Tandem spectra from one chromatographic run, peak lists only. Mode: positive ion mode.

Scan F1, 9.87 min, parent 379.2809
Strong, above 30% of base peak	361.2521
Medium, 10-30%	176.9941 291.1079 319.2571 321.2981 323.1918 343.2958
Weak, below 10%	223.1011 237.2075 265.2438 301.2598 307.0705 324.9155 338.1907

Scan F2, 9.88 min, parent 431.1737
Strong, above 30% of base peak	160.9059 224.9225 318.9538 375.0038
Medium, 10-30%	178.9799 335.0605 342.9354
Weak, below 10%	242.9277 254.9689 279.0004 311.1325 356.9872 395.1876 413.1130

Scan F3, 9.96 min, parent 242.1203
Strong, above 30% of base peak	181.9690 224.1794 225.0662
Medium, 10-30%	200.1056 206.1358
Weak, below 10%	88.0841 142.1756 152.1106 157.9897 183.2353 186.1620 196.1951 199.2183 200.9064

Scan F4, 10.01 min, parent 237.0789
Strong, above 30% of base peak	104.0648 219.2265
Medium, 10-30%	122.9081 209.1120 218.2598
Weak, below 10%	111.0240 141.1067 178.9563 189.8480 205.1226 208.1737

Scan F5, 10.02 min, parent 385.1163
Strong, above 30% of base peak	163.0605
Medium, 10-30%	149.0449 181.0711 281.0512 299.0618
Weak, below 10%	146.0925 237.0795 297.0461 385.1170

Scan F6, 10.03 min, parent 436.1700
Strong, above 30% of base peak	237.0794 238.0800 239.0759
Medium, 10-30%	163.0604
Weak, below 10%	165.0575 387.1154

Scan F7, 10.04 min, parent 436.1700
Strong, above 30% of base peak	387.0343
Medium, 10-30%	239.1009 418.9449
Weak, below 10%	237.1158 238.1098

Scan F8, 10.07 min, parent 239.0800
Strong, above 30% of base peak	89.0301 133.0411 179.0411 181.1352 221.2078
Medium, 10-30%	97.1001 113.1517 129.0788 137.1392 145.1116 155.1275 169.1009 193.1359 222.1463

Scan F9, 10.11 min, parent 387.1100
Strong, above 30% of base peak	163.0605 165.0571
Medium, 10-30%	149.0448 164.0600 181.0709 283.0483 301.0589
Weak, below 10%	151.0415 183.0673 237.0793 281.0506 299.0406 299.0660 387.1147

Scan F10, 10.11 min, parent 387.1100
Strong, above 30% of base peak	163.0146 164.0915 165.0472
Weak, below 10%	181.0968 183.0924 283.1625

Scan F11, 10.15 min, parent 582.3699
Strong, above 30% of base peak	375.0997 431.1211 487.1879 526.2023
Medium, 10-30%	470.1328

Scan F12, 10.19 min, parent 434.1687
Strong, above 30% of base peak	236.9985 385.0340
Medium, 10-30%	417.0659
Weak, below 10%	344.9866 346.0131 416.3992

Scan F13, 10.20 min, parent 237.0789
Strong, above 30% of base peak	104.0985 219.2213
Medium, 10-30%	105.0772 159.0145 177.1452 179.1685 194.7839 209.2337
Weak, below 10%	123.0907 130.9080 161.1519 163.1436 191.1693 201.2494

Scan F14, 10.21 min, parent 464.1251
Strong, above 30% of base peak	446.8080
Medium, 10-30%	239.1482 445.5055
Weak, below 10%	171.0868 251.1493 379.3103 404.4074 423.0860 427.3969 428.4248 429.2401 447.8965

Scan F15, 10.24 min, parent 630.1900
Strong, above 30% of base peak	223.0023 356.2713 357.0697 371.1191 372.1285 373.0186 447.0934 594.8684
Medium, 10-30%	207.1128 224.9462 445.0076 446.1175 612.6287 613.5227

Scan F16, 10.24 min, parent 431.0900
Strong, above 30% of base peak	149.0448 343.0154 361.0259
Medium, 10-30%	151.0417 341.0176 342.0183 359.0287 360.0290 431.0866
Weak, below 10%	147.0655 150.0437 167.0553 225.0428 326.9846

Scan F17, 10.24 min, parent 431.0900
Strong, above 30% of base peak	342.9385
Medium, 10-30%	340.9311 341.9627 360.9182
Weak, below 10%	359.9593 414.9113

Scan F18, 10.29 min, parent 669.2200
Strong, above 30% of base peak	101.1393 102.8661 198.1765 199.0098 201.1720 259.7877 265.0458 284.2856 321.0630 328.8332 365.8806 465.5701 576.7357

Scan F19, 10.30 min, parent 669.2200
Strong, above 30% of base peak	582.2402 651.3244
Medium, 10-30%	584.0167 613.2676 650.5022
Weak, below 10%	357.2188 371.1421 389.1830 488.4904 547.7585 571.5219 609.2089 611.3168 652.2979

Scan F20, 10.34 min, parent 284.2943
Strong, above 30% of base peak	223.9330 266.1774 267.1994
Medium, 10-30%	109.0854 170.1535 234.1221 252.1320 265.2421
Weak, below 10%	196.1482 199.0631 210.2128 210.9792 248.2160 249.2115

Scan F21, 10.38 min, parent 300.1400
Strong, above 30% of base peak	282.3044 283.1812
Medium, 10-30%	146.9414 180.0964 215.1162 238.9886 240.1955 268.1892
Weak, below 10%	139.1045 165.1173 168.1581 204.0998 223.2013 236.9929

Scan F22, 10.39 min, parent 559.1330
Strong, above 30% of base peak	285.0097 337.0774 400.9843 418.9951
Medium, 10-30%	149.0448 263.0586 266.9990 411.0964 415.0372
Weak, below 10%	225.0430 281.0505 326.9665 344.9771 541.4607

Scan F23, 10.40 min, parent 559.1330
Strong, above 30% of base peak	337.0438 400.9586 488.9984
Medium, 10-30%	541.3981
Weak, below 10%	263.1129 411.0356 429.3159 499.3952 500.3245 501.3808 505.1124 523.4335 540.4268 549.9117

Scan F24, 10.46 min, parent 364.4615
Strong, above 30% of base peak	346.3203 347.2368
Medium, 10-30%	277.2770 284.7156 302.1154 304.1947 308.1936 323.1621 336.9751
Weak, below 10%	237.1883 305.9271 318.1056 329.2785 357.2943

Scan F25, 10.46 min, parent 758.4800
Strong, above 30% of base peak	184.0733 575.4274 699.4218
Medium, 10-30%	281.0509 699.9149
Weak, below 10%	149.0445 221.0828 299.0610 341.0173 355.0734 357.1500 359.0270 415.0349 429.0857

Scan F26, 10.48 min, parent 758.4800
Strong, above 30% of base peak	699.4848
Medium, 10-30%	698.7057
Weak, below 10%	184.0664 281.1303 340.9935 354.9806 429.2296 503.1010 575.5527 701.0693 702.4321 739.5653 740.5220 741.5555

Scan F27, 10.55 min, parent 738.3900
Strong, above 30% of base peak	548.3571
Medium, 10-30%	418.7661 580.7789 653.4727 654.2376 664.5950 678.2989 719.6135 720.4289 721.4363
Weak, below 10%	568.3474 640.7139 675.2197 680.4833

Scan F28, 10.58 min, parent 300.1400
Strong, above 30% of base peak	282.1777 283.2769
Medium, 10-30%	99.1209 138.1421 144.0859 157.1691 209.9946 214.9462 238.1873 240.9159 265.3059
Weak, below 10%	161.0907 168.1605 225.9308

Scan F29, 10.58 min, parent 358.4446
Strong, above 30% of base peak	318.8564 328.8521
Medium, 10-30%	267.9676 269.9661
Weak, below 10%	116.0340 226.0643 227.9278 229.7963 229.9241 232.7845 269.2498 288.0082 300.8446 339.7159

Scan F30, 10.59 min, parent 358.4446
Strong, above 30% of base peak	269.2486 296.8147 298.2426 300.2103 322.0112 339.9290 341.2149
Medium, 10-30%	122.8694 153.1631 211.2529 269.9827 287.7610 312.2173 323.1939

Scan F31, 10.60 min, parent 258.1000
Strong, above 30% of base peak	240.0067 241.1298
Medium, 10-30%	182.0379 198.0720 215.1329
Weak, below 10%	153.1306 187.1194 198.9489 199.9281 200.9763 216.0448 222.1096 223.1086 227.0210

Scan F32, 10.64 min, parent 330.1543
Strong, above 30% of base peak	330.1554
Medium, 10-30%	186.0581
Weak, below 10%	145.1043 258.0974

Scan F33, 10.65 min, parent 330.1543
Strong, above 30% of base peak	186.0712 207.0373 268.1633 269.3367 312.1563
Medium, 10-30%	145.0356 258.1284 267.1692 271.1320 272.1200 313.0955
Weak, below 10%	88.0795 255.0736 298.2769

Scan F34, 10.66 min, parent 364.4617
Strong, above 30% of base peak	346.2947 347.3091
Medium, 10-30%	251.3168 277.2641 304.3370 305.2884 307.3186 319.1129 320.3058 323.3346 348.3084 355.0902
Weak, below 10%	283.0021 306.3403

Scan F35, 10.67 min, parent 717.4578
Strong, above 30% of base peak	184.0732 191.1430 329.2426
Medium, 10-30%	357.1478 717.4648
Weak, below 10%	104.9922 107.9665 136.8937 197.0788 246.9427 371.1641

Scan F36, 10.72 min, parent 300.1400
Strong, above 30% of base peak	240.1132 282.1449 283.2512
Medium, 10-30%	114.0955 121.0260 165.1102 256.1042
Weak, below 10%	111.0889 178.9456 218.0194 240.8193 244.9955 258.1148 268.0698

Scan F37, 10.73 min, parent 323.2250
Strong, above 30% of base peak	305.1809
Medium, 10-30%	168.9597 175.1353 176.8279 193.0735 208.9757 235.1664 263.2279 265.0880 277.2411 279.3207 287.3279 306.2636
Weak, below 10%	282.0202

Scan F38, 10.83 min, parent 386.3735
Strong, above 30% of base peak	322.9648 327.2091 345.2127 368.2444 369.2254
Medium, 10-30%	123.1486 326.3099 328.4050 329.1829 330.3358 331.2322 340.3739 350.2148 351.2057

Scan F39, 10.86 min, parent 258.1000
Strong, above 30% of base peak	240.0766 241.0565
Medium, 10-30%	223.0657
Weak, below 10%	122.0758 168.0230 174.1504 179.1290 180.0157 183.0683 197.1537 198.1258 199.0098 217.0958 224.1320

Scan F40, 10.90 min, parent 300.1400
Strong, above 30% of base peak	282.2122 283.2773
Medium, 10-30%	123.9621 138.0245 168.0906 227.1792 240.1356 258.0923
Weak, below 10%	112.8881 154.1196 163.1586 169.0441 199.1662 247.1800

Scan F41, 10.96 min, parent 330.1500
Strong, above 30% of base peak	312.2563
Medium, 10-30%	207.1779 311.3719 313.2657
Weak, below 10%	145.0888 186.0233 268.2553 269.2797 272.2992 330.1534

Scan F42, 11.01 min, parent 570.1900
Strong, above 30% of base peak	521.0218
Medium, 10-30%	371.0269 372.9919 477.2925
Weak, below 10%	372.0024 478.3413 505.0430 519.9584 551.4055 553.3207

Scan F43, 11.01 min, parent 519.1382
Strong, above 30% of base peak	149.0449 281.0511 299.0616
Medium, 10-30%	147.0657 221.0842 326.9666 341.0169 344.9763 359.0283 415.0365
Weak, below 10%	133.0855 167.0557 223.0648 225.0428

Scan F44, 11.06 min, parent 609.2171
Strong, above 30% of base peak	324.3280 343.1498 551.2857 591.4470 592.5163
Medium, 10-30%	138.9954 205.1024 283.2328 417.4334 448.3407 491.3922 505.2751 523.8915 552.3365

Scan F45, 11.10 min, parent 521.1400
Strong, above 30% of base peak	504.9823
Medium, 10-30%	280.9895 282.9756
Weak, below 10%	282.0922 299.0188 301.0482

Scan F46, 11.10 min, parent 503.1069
Strong, above 30% of base peak	149.0449 281.0513 299.0619 344.9767 415.0370
Medium, 10-30%	147.0657 167.0556 221.0846 326.9661 341.0178 359.0287
Weak, below 10%	239.0952

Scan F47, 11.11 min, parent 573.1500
Strong, above 30% of base peak	523.9993
Medium, 10-30%	374.1379 555.4390 564.0349
Weak, below 10%	295.1877 359.2623 372.0929 373.1146 375.1588 376.1898 487.5300 522.4174 554.3632 556.2832

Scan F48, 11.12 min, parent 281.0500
Strong, above 30% of base peak	150.9185 205.2178 207.0205 235.1473 245.0362 263.2614 264.9610
Medium, 10-30%	137.1509 148.9613 149.9062 193.1290 206.0952 223.0621 272.2570

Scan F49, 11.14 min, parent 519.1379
Strong, above 30% of base peak	149.0448 281.0512 299.0619 344.9768
Medium, 10-30%	147.0655 221.0845 326.9662 341.0173 415.0370
Weak, below 10%	167.0557 223.0649 227.2677 358.4187 359.0270

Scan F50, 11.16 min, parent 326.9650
Strong, above 30% of base peak	326.9651
Weak, below 10%	137.0235 215.0705 311.9408

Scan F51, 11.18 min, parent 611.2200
Strong, above 30% of base peak	311.3045 355.0299 356.0559 526.1646 551.2394 592.5548 593.3253 594.4385
Medium, 10-30%	275.1068 415.4372 497.5426 520.0576 544.4030 553.2247

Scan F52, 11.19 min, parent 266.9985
Strong, above 30% of base peak	266.9996
Medium, 10-30%	145.1043 227.9254 237.9210
Weak, below 10%	118.8450 122.0598 129.0727 161.9729 166.1510 169.0866 179.0365 183.0917 224.9793 250.9685

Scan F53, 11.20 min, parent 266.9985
Strong, above 30% of base peak	123.0850 168.9638 176.0629 177.1770 249.1738
Medium, 10-30%	129.0149 139.0173 145.0922 148.8595 157.0842 203.0272 207.1170 223.1183 225.0948

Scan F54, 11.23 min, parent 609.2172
Strong, above 30% of base peak	549.2619 591.4626 592.5349
Medium, 10-30%	355.0564 477.2101 495.2016 524.1577 531.3455 535.2754 551.0410 572.8114 575.2784 579.6866 590.6055

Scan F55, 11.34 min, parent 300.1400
Strong, above 30% of base peak	168.0635 282.2726 283.3185
Medium, 10-30%	111.1513 127.9462 153.0563 158.9015 185.2072 200.0892 238.2489
Weak, below 10%	170.1655 255.1241 258.2044 265.2541

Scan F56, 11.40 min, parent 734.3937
Strong, above 30% of base peak	369.1684 464.2349 528.2010 621.3196 678.3115
Medium, 10-30%	302.2894 348.2003 366.2352 448.2574 481.2286 482.2412
Weak, below 10%	260.1020 310.1636 716.4027

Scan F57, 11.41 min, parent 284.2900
Strong, above 30% of base peak	224.0845 266.1888 267.1491 284.2901
Medium, 10-30%	88.0799 102.0805 154.0607 167.1110 200.0536 226.1316 238.1597 248.1507
Weak, below 10%	116.0803 197.2013

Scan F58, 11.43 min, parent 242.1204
Strong, above 30% of base peak	182.1736 224.1823 225.2042
Medium, 10-30%	111.1124 147.0796 151.0464 153.0001 178.9128 181.2267 182.9820 196.2301 206.2386 214.2468
Weak, below 10%	123.1139

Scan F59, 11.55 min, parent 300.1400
Strong, above 30% of base peak	282.1936 283.0980
Medium, 10-30%	114.0377 240.0699 241.2248 272.2649 277.9949
Weak, below 10%	106.0895 121.0243 197.9780 200.8940 212.2671 243.1012 264.1130

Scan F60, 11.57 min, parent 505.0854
Strong, above 30% of base peak	400.9845
Medium, 10-30%	149.0449 418.9955
Weak, below 10%	147.0657 167.0558 281.0513 283.0476 299.0640 385.1789 417.0385

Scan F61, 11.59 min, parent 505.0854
Strong, above 30% of base peak	488.9851
Medium, 10-30%	487.1388 496.7941
Weak, below 10%	283.0711 400.9612 417.1384

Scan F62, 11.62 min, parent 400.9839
Strong, above 30% of base peak	382.3302 383.2450
Medium, 10-30%	271.2815 299.2394 300.1804 301.2716 311.3316 341.1972 343.2494 344.8505 354.3105 359.1057 365.2765 384.2576

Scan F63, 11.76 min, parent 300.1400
Strong, above 30% of base peak	282.0971 283.1667
Medium, 10-30%	123.1250 179.1843 180.0143 183.0574 185.1666 240.1501 242.2906 258.1656 265.1701 284.1000
Weak, below 10%	253.9650 254.8958

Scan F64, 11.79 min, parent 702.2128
Strong, above 30% of base peak	223.0638 341.0183 355.0699
Medium, 10-30%	149.0449 225.0446 266.9988 281.0518 285.0099 299.0594 359.0295 429.0906
Weak, below 10%	149.1073 255.1425 304.7634

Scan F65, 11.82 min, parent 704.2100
Strong, above 30% of base peak	373.0067 431.0350 445.0255 446.0841 447.0502 669.0052
Medium, 10-30%	297.0262 355.0258 356.0799 357.0681 371.0880 372.0298 429.1223 430.0522

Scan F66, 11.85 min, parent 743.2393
Strong, above 30% of base peak	573.3338 613.4687 683.4752 684.7670 725.4607
Medium, 10-30%	511.2951 624.2828 629.3109 648.0441 658.0693 669.3846 686.7210 707.2651 708.3860

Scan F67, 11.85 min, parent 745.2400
Strong, above 30% of base peak	727.3297 728.6515
Medium, 10-30%	184.0449 369.2592 625.3754 659.4965 671.2248 672.4279 685.4911
Weak, below 10%	293.0878 463.2789 513.2951 647.0487 710.1227

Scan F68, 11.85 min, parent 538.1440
Strong, above 30% of base peak	223.0641 281.0511 299.0616
Medium, 10-30%	104.1069 128.9541 131.9445 135.9586 279.7564 393.9298 400.3487 455.4536 503.8733

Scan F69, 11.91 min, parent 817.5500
Strong, above 30% of base peak	576.1567 632.1719
Medium, 10-30%	219.0778 688.2219

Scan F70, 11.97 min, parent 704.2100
Strong, above 30% of base peak	371.1258 373.0480 431.1353 445.0938 447.0568 669.0735
Medium, 10-30%	296.9473 299.1659 356.9751 430.1729 446.1319 619.4973 653.1952 686.5822

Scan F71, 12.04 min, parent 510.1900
Strong, above 30% of base peak	223.0518 224.0550 237.0793 238.0796 239.0758 453.1223 454.1259 510.1880
Medium, 10-30%	241.0622 279.1141 280.1174 397.0590
Weak, below 10%	297.1249 398.0625

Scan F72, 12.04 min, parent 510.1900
Strong, above 30% of base peak	453.0775 461.0406
Medium, 10-30%	237.0502 239.0522 454.0868
Weak, below 10%	223.0947 238.0231

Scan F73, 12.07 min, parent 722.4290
Strong, above 30% of base peak	409.1943 480.4070 487.2363 621.2985 658.8510 664.4501 704.3867 705.4872 714.2167
Medium, 10-30%	412.0519 465.2509 470.8843 490.4647 551.4083

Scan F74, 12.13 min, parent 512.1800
Strong, above 30% of base peak	237.0795 238.0800 239.0759
Medium, 10-30%	240.0770 241.0724

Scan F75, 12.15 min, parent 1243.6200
Strong, above 30% of base peak	621.2905 622.2726 623.2641
Weak, below 10%	565.1397

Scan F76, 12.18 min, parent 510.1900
Strong, above 30% of base peak	237.0793 238.0800 239.0758
Medium, 10-30%	223.0518 454.1254 510.1904
Weak, below 10%	224.0553 453.1149

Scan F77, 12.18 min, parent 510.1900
Strong, above 30% of base peak	461.0315
Medium, 10-30%	237.1113 239.1019 454.1295
Weak, below 10%	238.0334 453.1158

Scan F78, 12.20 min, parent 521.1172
Strong, above 30% of base peak	223.0636 225.0427 281.0509 299.0615
Medium, 10-30%	149.0448 207.0325 400.9860 415.0370
Weak, below 10%	102.1288 106.0524 275.9315 339.2520 367.0888 509.1653

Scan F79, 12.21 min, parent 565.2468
Strong, above 30% of base peak	509.1185
Medium, 10-30%	271.1299 335.1353
Weak, below 10%	215.1247 241.2136 279.1442 453.0724

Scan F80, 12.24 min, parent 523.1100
Strong, above 30% of base peak	223.0304 225.0319 281.0182 282.0986 283.0680 299.1792 301.1550 505.0515
Medium, 10-30%	209.0759 224.1216 297.1230 298.0603 300.2268
Weak, below 10%	507.0978

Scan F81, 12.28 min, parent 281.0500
Strong, above 30% of base peak	207.0060 263.0760
Medium, 10-30%	151.0382 239.2195 245.0995
Weak, below 10%	105.0542 132.9120 155.1397 174.8865 206.0938 221.0363 224.9445 263.7496 266.8884

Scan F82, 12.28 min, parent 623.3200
Strong, above 30% of base peak	434.1573 623.3176
Medium, 10-30%	433.1542 435.1597
Weak, below 10%	147.1168 148.1201 223.0535 239.0477 244.9976 296.1123 377.0917 378.0952 510.1891 566.2517

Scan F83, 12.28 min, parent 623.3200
Strong, above 30% of base peak	511.0800 567.1465
Medium, 10-30%	336.0996 433.0675 434.0762 510.1034 566.1774
Weak, below 10%	271.0979 272.1351 273.1026 280.0162 335.0703 337.0588 565.2893

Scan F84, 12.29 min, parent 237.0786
Strong, above 30% of base peak	104.0321 219.2181
Medium, 10-30%	105.1431 177.0930 191.1496 205.1611
Weak, below 10%	87.1205 135.0092 159.1401 165.2163 195.2142 201.0723 209.2127 224.2175

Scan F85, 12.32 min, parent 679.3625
Strong, above 30% of base peak	661.4101 662.5101
Medium, 10-30%	501.3037 536.3413 565.0927 586.8696 593.6983 594.6825 597.1834 617.5609 619.4793 621.2456 649.4170 654.8506

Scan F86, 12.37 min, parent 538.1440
Strong, above 30% of base peak	104.1067 477.2678
Medium, 10-30%	103.9652 116.8815 167.9776 197.1791 267.0453 338.8638 399.9463 410.3916 459.6635 462.9378

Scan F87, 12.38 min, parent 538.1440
Strong, above 30% of base peak	477.3137 520.2899 521.1149
Medium, 10-30%	478.1872 505.0363 519.3686
Weak, below 10%	437.2576 449.2567 452.9877 480.3174 494.4045 502.2444 503.3230 529.9686

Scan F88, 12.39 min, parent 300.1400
Strong, above 30% of base peak	265.2688 282.1737 283.2321
Medium, 10-30%	134.9023 136.1117 143.9681 177.1341 194.0917 201.9001 226.1258 240.1851 242.0002 258.7702
Weak, below 10%	110.9885

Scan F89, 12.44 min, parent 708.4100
Strong, above 30% of base peak	621.2695 623.2516 624.0844 689.6414 690.4198 691.5491
Medium, 10-30%	461.5025 538.1788 549.2584 617.6058 648.3716 649.5139 650.5197 662.4183

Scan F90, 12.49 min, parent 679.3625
Strong, above 30% of base peak	619.5060 661.4786 662.4192
Medium, 10-30%	349.2217 373.2351 375.2696 567.2859 594.2083 621.3680 643.0154 660.8384
Weak, below 10%	385.1111 421.4708 491.1869

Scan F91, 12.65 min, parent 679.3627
Strong, above 30% of base peak	619.1329 621.2454 661.4418 662.3418
Medium, 10-30%	461.2404 515.2775 594.0270 623.3051 633.3829 643.4301 644.4509 660.7368
Weak, below 10%	605.2044 619.9074

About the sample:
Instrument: LTQ Velos ETD
Run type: pooled QC
Method: LC-MS/MS lipidomics positive mode
Study: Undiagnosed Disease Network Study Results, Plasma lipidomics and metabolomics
